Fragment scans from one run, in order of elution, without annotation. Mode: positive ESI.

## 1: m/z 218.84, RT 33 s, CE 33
218.74 44
200.96 100

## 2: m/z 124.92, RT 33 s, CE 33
124.99 54
114.90 2
109.06 1
106.81 100
105.83 8
104.88 4
96.98 3
94.97 1
92.80 2
81.95 3
80.97 3
68.88 1

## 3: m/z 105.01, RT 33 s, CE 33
104.77 58
86.94 100

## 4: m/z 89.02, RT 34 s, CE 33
88.95 100
72.00 12
60.90 1

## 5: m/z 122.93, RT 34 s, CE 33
122.83 4
104.86 100

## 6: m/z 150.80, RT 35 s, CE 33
150.93 7
132.77 100
123.14 2

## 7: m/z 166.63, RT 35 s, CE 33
156.94 4
148.93 100
147.91 61
138.96 23
137.95 8
136.67 3
135.81 3
134.87 15
129.94 3
122.99 11
122.31 4
121.08 18
119.97 7
119.20 3
115.98 3
103.94 3
103.02 3
102.02 25

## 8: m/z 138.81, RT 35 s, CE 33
139.01 15
129.65 3
121.97 1
120.84 100
119.99 21
110.97 1
110.19 1
96.88 2
94.88 5
92.92 5
81.85 1
68.85 7

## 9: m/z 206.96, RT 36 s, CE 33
122.89 100

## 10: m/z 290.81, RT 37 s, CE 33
206.83 100
122.87 2

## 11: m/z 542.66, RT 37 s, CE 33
458.51 100
374.80 7
290.94 19
206.88 2

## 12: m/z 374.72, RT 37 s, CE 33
290.80 100
206.94 2

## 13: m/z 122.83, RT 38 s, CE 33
122.82 100
105.06 1
103.97 1

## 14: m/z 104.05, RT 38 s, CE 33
103.97 100

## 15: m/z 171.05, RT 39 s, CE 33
155.15 1
153.98 100
152.95 25
151.97 5
127.04 1
126.00 9
125.01 3
124.02 54
111.90 1
109.98 4
108.93 13
96.98 1
95.97 2
89.21 1
67.77 1

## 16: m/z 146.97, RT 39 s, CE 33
129.96 100
100.95 2

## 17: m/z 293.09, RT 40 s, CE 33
146.93 100
129.89 8

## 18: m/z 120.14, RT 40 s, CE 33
119.91 52
101.93 100
73.85 82

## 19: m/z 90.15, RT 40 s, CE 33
89.87 100
88.93 14

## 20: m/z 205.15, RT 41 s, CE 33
187.99 3
187.09 100
186.33 18
170.14 36
169.18 8

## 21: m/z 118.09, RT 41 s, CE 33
118.01 100

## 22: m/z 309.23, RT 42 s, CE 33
292.24 3
291.24 100
274.19 3
273.09 21
225.13 1

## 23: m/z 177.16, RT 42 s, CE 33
160.09 3
159.00 44
158.14 6
139.95 1
133.86 100
60.89 21

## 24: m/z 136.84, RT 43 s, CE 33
137.15 6
118.85 100
117.96 1
108.73 16
95.05 1
92.99 2
90.84 41
80.83 1

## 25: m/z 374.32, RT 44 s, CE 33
357.09 6
356.26 4
355.34 1
339.18 100
338.14 22
170.04 7
152.12 1

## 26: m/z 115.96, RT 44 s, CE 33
115.93 100
96.92 1
69.85 38

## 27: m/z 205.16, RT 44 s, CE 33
188.07 6
187.13 100
186.08 29
169.93 36
169.16 9
168.00 3
159.10 2
149.16 3

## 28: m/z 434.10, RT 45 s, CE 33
416.93 100
415.24 1
254.99 46
163.02 1

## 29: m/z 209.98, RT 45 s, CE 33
192.96 100

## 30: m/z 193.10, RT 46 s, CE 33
175.04 11
174.38 4
164.88 8
164.14 2
157.03 82
146.94 100
138.99 4
128.89 4
94.85 2

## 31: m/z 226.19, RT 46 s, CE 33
125.01 7
123.83 100
102.94 21
84.91 2

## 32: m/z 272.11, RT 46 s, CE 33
254.97 100

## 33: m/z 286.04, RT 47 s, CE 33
268.98 9
268.34 2
251.11 17
123.93 100

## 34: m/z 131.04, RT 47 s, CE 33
131.01 14
113.93 100
71.99 1

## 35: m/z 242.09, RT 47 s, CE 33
224.91 24
223.98 100
206.82 20
188.88 21

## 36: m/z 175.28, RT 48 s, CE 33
158.08 4
156.92 27
139.54 4
130.06 4
129.03 73
128.07 18
115.97 3
114.92 2
113.03 5
111.90 100
84.06 3
69.90 3

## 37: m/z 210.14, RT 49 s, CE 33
193.12 100
191.27 3
177.88 3
133.86 1

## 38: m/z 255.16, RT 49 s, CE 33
122.93 100

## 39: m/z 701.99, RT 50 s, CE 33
658.33 7
657.11 100
654.59 13
614.47 6
613.34 29
602.91 10
595.19 17
583.68 12
579.79 16
551.37 21
539.48 20
529.88 24
444.73 9
411.16 18
358.99 15
357.38 16
310.82 12
267.13 6

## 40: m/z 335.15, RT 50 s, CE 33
219.15 1
122.88 100

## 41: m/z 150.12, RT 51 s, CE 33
149.96 100
133.02 2
131.98 4
130.99 2
122.96 6
121.94 1
120.96 1
104.06 1
102.88 2

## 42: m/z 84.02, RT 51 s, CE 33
83.86 100

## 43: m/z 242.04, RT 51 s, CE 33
225.02 18
224.06 100
206.99 11
206.35 3
188.81 13
80.01 2

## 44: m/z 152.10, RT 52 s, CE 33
152.06 4
134.95 100
132.99 3
124.09 4
122.98 19
109.06 1
106.89 1
104.98 1
88.91 2

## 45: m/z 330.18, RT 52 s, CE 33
313.19 7
312.34 3
294.93 100
277.13 6
276.52 3
259.18 38
258.56 4
240.99 6
217.11 2
198.00 1
163.00 4

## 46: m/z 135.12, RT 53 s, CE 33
135.04 11
116.89 12
116.01 6
106.73 37
88.84 100
87.82 3

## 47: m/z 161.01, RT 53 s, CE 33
160.94 29
145.97 2
144.12 2
143.00 2
132.96 2
131.99 3
131.01 3
129.89 100
117.98 2

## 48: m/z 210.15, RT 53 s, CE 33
192.86 100
175.09 4

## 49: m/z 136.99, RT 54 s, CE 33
137.06 11
136.03 100

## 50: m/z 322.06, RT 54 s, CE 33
305.11 1
277.94 100
261.14 2

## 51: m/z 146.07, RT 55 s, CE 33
145.96 35
129.12 2
128.02 7
126.96 7
98.87 1
87.01 2
85.89 100

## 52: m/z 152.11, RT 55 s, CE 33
151.98 100
136.00 2
134.96 28
133.06 1
124.14 1
123.07 4
109.92 3
108.97 1

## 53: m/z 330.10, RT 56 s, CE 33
312.98 9
312.18 2
294.95 100
277.04 6
276.44 2
259.12 26
240.87 4
217.05 2
197.98 2
162.97 3

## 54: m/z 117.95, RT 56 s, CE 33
117.99 34
72.06 100

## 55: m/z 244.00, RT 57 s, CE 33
111.93 100

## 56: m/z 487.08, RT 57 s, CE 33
422.05 3
244.05 100

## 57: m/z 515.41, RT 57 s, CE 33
498.35 6
497.31 20
484.43 3
472.38 8
470.41 6
469.36 23
459.34 9
458.34 31
433.48 5
432.37 21
342.39 17
341.30 100
310.16 4
298.21 4
297.26 8
285.30 2
284.28 13
258.10 8

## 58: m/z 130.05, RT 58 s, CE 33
130.05 100
112.96 1
111.85 45
111.08 4
102.03 1
84.97 14
83.88 1
82.87 1

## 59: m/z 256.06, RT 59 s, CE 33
123.88 100

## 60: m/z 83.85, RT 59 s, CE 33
83.84 100
82.85 2

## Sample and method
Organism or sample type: Nicotiana tabacum
This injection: strain: White Burley; material: leaf; method: LC-MS positive ion mode, Thermo LTQ
Project: M-CMV infected Nicotiana tabacum
